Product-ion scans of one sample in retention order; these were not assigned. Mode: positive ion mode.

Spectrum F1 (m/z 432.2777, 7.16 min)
{89.0539, 4.3} {133.0842, 20.3}
{327.1996, 8.8} {371.2281, 12.5}
{372.2258, 5.4} {378.1475, 3.1}
{415.2521, 100.0} {416.2751, 10.6}
{417.2513, 8.4} {432.2826, 6.5}

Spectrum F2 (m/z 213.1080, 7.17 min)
{115.0540, 100.0} {116.0570, 11.7}
{140.0510, 17.0} {141.0523, 2.8}
{167.0688, 4.3} {195.0946, 6.3}

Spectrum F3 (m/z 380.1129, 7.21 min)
{96.9792, 22.7} {130.0654, 100.0}
{160.0866, 22.7} {217.0804, 23.6}
{260.1083, 20.7} {277.0881, 23.6}
{303.1019, 21.5} {361.1341, 37.6}
{364.1488, 38.8} {378.1364, 41.8}

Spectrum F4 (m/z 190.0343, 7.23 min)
{102.0451, 100.0} {107.0048, 25.0}
{108.0575, 25.7} {117.0578, 33.6}
{118.0691, 19.3} {121.0083, 26.4}
{121.0928, 34.3} {129.0506, 27.9}
{130.0933, 10.0} {160.0185, 24.3}

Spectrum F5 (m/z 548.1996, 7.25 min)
{120.0827, 95.1} {121.0446, 58.4}
{273.1002, 43.6} {283.1044, 53.5}
{289.0992, 45.8} {291.1189, 47.2}
{322.0895, 43.6} {333.0577, 87.3}
{530.2531, 100.0} {545.2371, 45.1}

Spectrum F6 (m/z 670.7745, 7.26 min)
{258.0643, 25.8} {261.1188, 72.9}
{280.0968, 100.0} {302.0633, 25.8}
{410.1221, 50.4} {410.2443, 28.8}
{412.1441, 27.9} {413.1588, 65.0}
{441.1819, 23.8} {583.2028, 27.1}

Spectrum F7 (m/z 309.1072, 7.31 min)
{91.0503, 92.6} {104.0448, 62.1}
{117.0514, 65.3} {128.0468, 50.5}
{130.0567, 91.6} {132.0418, 55.8}
{247.1194, 70.5} {276.0580, 65.3}
{290.1193, 71.6} {307.1637, 100.0}

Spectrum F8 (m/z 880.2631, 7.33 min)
{297.0202, 29.0} {315.0338, 75.1}
{317.0663, 34.3} {333.0549, 100.0}
{361.0460, 97.7} {575.1886, 41.4}
{577.1486, 51.5} {611.1762, 72.2}
{623.1588, 29.6} {718.1165, 28.4}

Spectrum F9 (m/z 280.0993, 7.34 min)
{91.0493, 3.5} {103.0518, 2.1}
{132.0538, 2.1} {146.0570, 2.0}
{262.0898, 100.0} {263.0918, 17.4}
{264.0879, 10.2}

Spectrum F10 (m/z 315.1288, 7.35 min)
{130.0654, 2.4} {167.0582, 2.5}
{265.0971, 2.2} {283.1069, 100.0}
{284.1095, 26.8} {285.1155, 2.3}
{297.1228, 13.0} {313.1246, 5.9}

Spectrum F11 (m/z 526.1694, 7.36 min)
{120.0779, 15.0} {261.1158, 23.5}
{262.1181, 33.3} {263.1221, 11.5}
{265.1036, 10.6} {280.1010, 13.7}
{380.1152, 100.0} {381.1219, 15.3}
{383.0429, 7.0} {524.1999, 14.8}

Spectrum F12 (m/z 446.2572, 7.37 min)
{103.0366, 100.0} {261.1316, 37.1}
{292.1024, 60.9} {310.1077, 43.7}
{356.1615, 37.7} {383.2271, 53.0}
{409.1496, 47.7} {429.0907, 42.4}
{431.1483, 35.1} {444.1660, 59.6}

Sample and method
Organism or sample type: Bacteria (unidentified marine isolate)
MS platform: micrOTOF-Q II
Preparation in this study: Cultures in A1 liquid medium extracted with ethyl acetate; reverse phase C18 LC-MS on micrOTOF-Q II, electrospray positive mode.
Material: bacterial culture extract
Medium: A1 liquid medium
Extract: ethyl acetate
Method: C18 reverse phase, ESI positive, micrOTOF-Q II
Insecticidal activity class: C
Data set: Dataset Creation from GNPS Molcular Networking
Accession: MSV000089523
